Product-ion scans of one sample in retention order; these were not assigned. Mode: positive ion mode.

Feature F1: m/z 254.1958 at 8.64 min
72.0809 ... 100%
193.0330 ... 75%
185.7740 ... 75%
209.1373 ... 67%
171.8389 ... 67%
112.1037 ... 62%
51.0091 ... 43%

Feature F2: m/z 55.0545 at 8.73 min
55.0546 ... 100%
53.0389 ... 38%
53.0025 ... 17%
51.0232 ... 1%

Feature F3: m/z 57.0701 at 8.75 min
53.0026 ... 100%
55.0545 ... 18%

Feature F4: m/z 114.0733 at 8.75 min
72.9371 ... 100%
90.9477 ... 65%
91.0573 ... 53%
108.9583 ... 17%
73.0468 ... 12%
72.0808 ... 6%

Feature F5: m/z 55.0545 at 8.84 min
55.0545 ... 100%
53.0389 ... 38%
53.0026 ... 17%

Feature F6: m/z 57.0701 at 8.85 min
53.0025 ... 100%

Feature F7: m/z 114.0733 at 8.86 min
72.9371 ... 100%
90.9476 ... 61%
91.0573 ... 50%
108.9583 ... 16%
73.0468 ... 11%
72.0809 ... 5%

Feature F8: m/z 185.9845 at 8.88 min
114.0548 ... 100%
85.0284 ... 99%
126.0551 ... 98%
158.0598 ... 34%
84.0445 ... 30%
158.8978 ... 30%
112.0091 ... 25%

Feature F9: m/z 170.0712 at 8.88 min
146.9613 ... 100%
128.9507 ... 99%
170.0711 ... 83%
88.9682 ... 11%
55.9347 ... 7%
70.9578 ... 4%
111.9844 ... 3%

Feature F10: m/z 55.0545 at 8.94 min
55.0545 ... 100%
53.0389 ... 41%
53.0026 ... 19%
51.0233 ... 1%

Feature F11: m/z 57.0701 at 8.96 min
53.0025 ... 100%
55.0545 ... 22%

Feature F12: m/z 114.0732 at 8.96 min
72.9371 ... 100%
90.9476 ... 65%
91.0573 ... 60%
108.9583 ... 17%
73.0468 ... 15%
72.0808 ... 6%

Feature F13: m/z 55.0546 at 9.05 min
55.0545 ... 100%
53.0389 ... 37%
53.0025 ... 17%

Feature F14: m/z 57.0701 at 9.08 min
53.0025 ... 100%

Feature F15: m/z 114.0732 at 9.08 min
72.9371 ... 100%
90.9476 ... 60%
91.0573 ... 58%
108.9582 ... 14%
73.0468 ... 14%
72.0808 ... 6%

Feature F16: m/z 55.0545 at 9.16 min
55.0546 ... 100%
53.0389 ... 37%
53.0026 ... 16%

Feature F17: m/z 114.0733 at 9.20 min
72.9371 ... 100%
91.0573 ... 62%
90.9476 ... 61%
108.9582 ... 15%
73.0468 ... 14%
72.0808 ... 6%

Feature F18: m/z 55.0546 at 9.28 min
55.0545 ... 100%
53.0389 ... 38%
53.0026 ... 17%
51.0233 ... 2%

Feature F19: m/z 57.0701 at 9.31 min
53.0025 ... 100%

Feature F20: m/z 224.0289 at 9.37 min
224.0293 ... 100%
199.0448 ... 13%
156.9973 ... 7%
201.0602 ... 4%
116.9660 ... 4%
197.0283 ... 3%
209.8596 ... 3%
125.1488 ... 3%
62.9818 ... 3%

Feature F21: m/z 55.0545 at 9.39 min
55.0545 ... 100%
53.0389 ... 36%
53.0026 ... 22%
51.0234 ... 2%

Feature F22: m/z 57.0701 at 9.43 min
53.0026 ... 100%

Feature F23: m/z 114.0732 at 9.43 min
72.9371 ... 100%
91.0573 ... 78%
90.9476 ... 62%
73.0468 ... 20%
108.9582 ... 16%
72.0808 ... 6%

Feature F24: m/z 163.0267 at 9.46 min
117.0213 ... 100%
163.0268 ... 74%
139.9821 ... 34%
116.9658 ... 11%
121.9574 ... 4%
82.0529 ... 3%

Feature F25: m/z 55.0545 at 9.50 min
55.0546 ... 100%
53.0389 ... 39%
53.0026 ... 18%
51.0233 ... 1%

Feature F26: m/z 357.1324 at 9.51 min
234.0646 ... 100%
216.0541 ... 47%
357.1332 ... 22%
301.1444 ... 11%
283.1331 ... 10%
252.0757 ... 8%
329.1367 ... 6%
86.0965 ... 6%
198.0442 ... 5%
190.0749 ... 5%
83.9757 ... 3%

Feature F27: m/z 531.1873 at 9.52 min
282.1022 ... 100%
300.1129 ... 42%
232.0498 ... 39%
372.0976 ... 29%
231.0428 ... 27%
299.0692 ... 15%
187.0288 ... 15%
203.0477 ... 15%
214.0401 ... 11%
258.0288 ... 11%
257.0222 ... 10%
230.0110 ... 9%
272.1188 ... 6%
283.0894 ... 5%
254.1062 ... 5%
259.0386 ... 5%
162.9803 ... 5%
317.0809 ... 5%
144.9697 ... 5%
241.0281 ... 5%
117.9588 ... 5%
213.0320 ... 4%

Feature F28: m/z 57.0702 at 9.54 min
53.0025 ... 100%

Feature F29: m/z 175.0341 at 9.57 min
175.0343 ... 100%
151.9394 ... 10%
88.0216 ... 7%
130.0323 ... 7%
104.9269 ... 4%
121.1393 ... 4%

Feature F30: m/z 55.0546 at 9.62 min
55.0546 ... 100%
53.0389 ... 40%
53.0026 ... 20%
51.0233 ... 2%

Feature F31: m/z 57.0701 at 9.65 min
53.0026 ... 100%

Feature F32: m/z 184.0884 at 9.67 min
155.0902 ... 100%
184.0887 ... 27%
86.0964 ... 4%

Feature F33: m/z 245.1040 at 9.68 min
200.0835 ... 100%
155.0903 ... 40%
126.0645 ... 28%
199.1081 ... 10%
182.0723 ... 9%
245.1048 ... 7%
153.0740 ... 3%

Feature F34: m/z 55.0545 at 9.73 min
55.0545 ... 100%
53.0389 ... 38%
53.0025 ... 18%
51.0233 ... 2%

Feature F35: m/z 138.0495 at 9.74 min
91.1131 ... 100%
128.9507 ... 31%
55.9347 ... 27%
96.0887 ... 6%
110.0599 ... 5%
121.0284 ... 4%
88.9683 ... 4%
82.0731 ... 4%

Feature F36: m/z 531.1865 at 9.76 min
232.0501 ... 100%
282.1023 ... 66%
285.0527 ... 54%
300.1129 ... 46%
372.0970 ... 35%
303.0637 ... 22%
214.0397 ... 13%
231.0430 ... 13%
272.1188 ... 9%
219.0189 ... 8%
257.0219 ... 8%
226.1127 ... 7%
229.0274 ... 7%
202.0155 ... 6%
203.0478 ... 6%
186.0449 ... 6%
230.0116 ... 6%
241.0634 ... 6%
318.1229 ... 5%
241.0271 ... 5%
162.9802 ... 5%
213.0326 ... 5%

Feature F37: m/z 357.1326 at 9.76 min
234.0646 ... 100%
216.0541 ... 47%
357.1327 ... 27%
190.0747 ... 10%
301.1431 ... 9%
252.0751 ... 7%
329.1382 ... 7%
283.1324 ... 7%
198.0427 ... 5%
208.0854 ... 4%
276.1117 ... 3%
86.0963 ... 3%

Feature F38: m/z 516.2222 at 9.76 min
357.1326 ... 100%
375.1431 ... 77%
234.0646 ... 56%
216.0541 ... 25%
301.1428 ... 11%
283.1331 ... 8%
329.1381 ... 8%
417.1917 ... 7%
252.0755 ... 5%
198.0443 ... 5%

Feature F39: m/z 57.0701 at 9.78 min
53.0026 ... 100%

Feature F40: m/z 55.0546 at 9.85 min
55.0546 ... 100%
53.0389 ... 36%
53.0025 ... 19%
51.0233 ... 2%

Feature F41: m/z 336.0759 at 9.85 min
264.1227 ... 100%
336.0760 ... 71%
104.1069 ... 14%
177.0547 ... 9%
105.0333 ... 9%
59.0731 ... 7%
205.0498 ... 7%
236.1276 ... 5%

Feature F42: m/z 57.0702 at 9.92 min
53.0026 ... 100%

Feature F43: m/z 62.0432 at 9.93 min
62.0432 ... 100%
59.5213 ... 12%
53.9145 ... 3%

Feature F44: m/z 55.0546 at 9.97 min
55.0545 ... 100%
53.0389 ... 40%
53.0025 ... 21%
51.0231 ... 1%

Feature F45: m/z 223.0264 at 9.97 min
223.0270 ... 100%
195.0321 ... 18%
179.9725 ... 2%

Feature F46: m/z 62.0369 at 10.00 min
62.0369 ... 100%
59.5214 ... 9%
51.7804 ... 7%
55.0763 ... 5%

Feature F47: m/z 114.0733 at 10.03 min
91.0574 ... 100%
72.9371 ... 76%
90.9477 ... 50%
73.0468 ... 23%
108.9583 ... 13%
72.0808 ... 7%
71.0292 ... 4%
69.0700 ... 4%

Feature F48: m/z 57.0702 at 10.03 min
53.0025 ... 100%

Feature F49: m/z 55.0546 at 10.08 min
55.0546 ... 100%
53.0390 ... 40%
53.0026 ... 16%
51.0234 ... 2%

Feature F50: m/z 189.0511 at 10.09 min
189.0513 ... 100%
148.0394 ... 16%
161.0709 ... 3%
171.0551 ... 2%
118.0653 ... 2%
172.0394 ... 1%
90.0170 ... 1%
52.0570 ... 1%

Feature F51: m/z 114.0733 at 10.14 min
91.0573 ... 100%
72.9371 ... 74%
90.9477 ... 45%
73.0468 ... 23%
108.9582 ... 11%
72.0808 ... 8%

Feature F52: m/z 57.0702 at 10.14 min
53.0026 ... 100%

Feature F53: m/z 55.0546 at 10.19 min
55.0546 ... 100%
53.0389 ... 40%
53.0026 ... 18%
51.0233 ... 2%

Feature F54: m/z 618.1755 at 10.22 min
425.1018 ... 100%
206.0488 ... 24%
268.0483 ... 21%
397.1066 ... 16%
351.1009 ... 14%
250.0390 ... 9%
224.0597 ... 8%
443.1133 ... 4%
188.0375 ... 3%

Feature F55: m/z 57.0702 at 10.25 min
53.0026 ... 100%

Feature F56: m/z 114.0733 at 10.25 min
91.0573 ... 100%
72.9371 ... 56%
90.9477 ... 35%
73.0468 ... 23%
108.9583 ... 9%
72.0808 ... 6%

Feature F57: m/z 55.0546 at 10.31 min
55.0545 ... 100%
53.0389 ... 41%
53.0025 ... 20%

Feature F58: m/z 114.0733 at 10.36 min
91.0573 ... 100%
72.9371 ... 59%
90.9476 ... 38%
73.0468 ... 24%
108.9583 ... 10%
72.0808 ... 8%

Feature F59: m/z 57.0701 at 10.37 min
53.0026 ... 100%

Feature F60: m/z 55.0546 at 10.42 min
55.0546 ... 100%
53.0389 ... 38%
53.0026 ... 17%
51.0233 ... 2%

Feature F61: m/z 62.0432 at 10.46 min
62.0432 ... 100%
59.5215 ... 6%
60.0123 ... 4%

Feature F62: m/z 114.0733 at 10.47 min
91.0573 ... 100%
72.9371 ... 56%
90.9477 ... 33%
73.0468 ... 21%
108.9583 ... 10%
72.0808 ... 6%

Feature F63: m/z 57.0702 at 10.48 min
53.0025 ... 100%

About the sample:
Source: Homo sapiens
Preparation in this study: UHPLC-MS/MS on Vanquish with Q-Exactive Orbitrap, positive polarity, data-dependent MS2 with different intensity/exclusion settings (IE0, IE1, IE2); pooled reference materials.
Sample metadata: material: serum; method: LC-MS/MS positive, data-dependent MS2 setting IE1
Title: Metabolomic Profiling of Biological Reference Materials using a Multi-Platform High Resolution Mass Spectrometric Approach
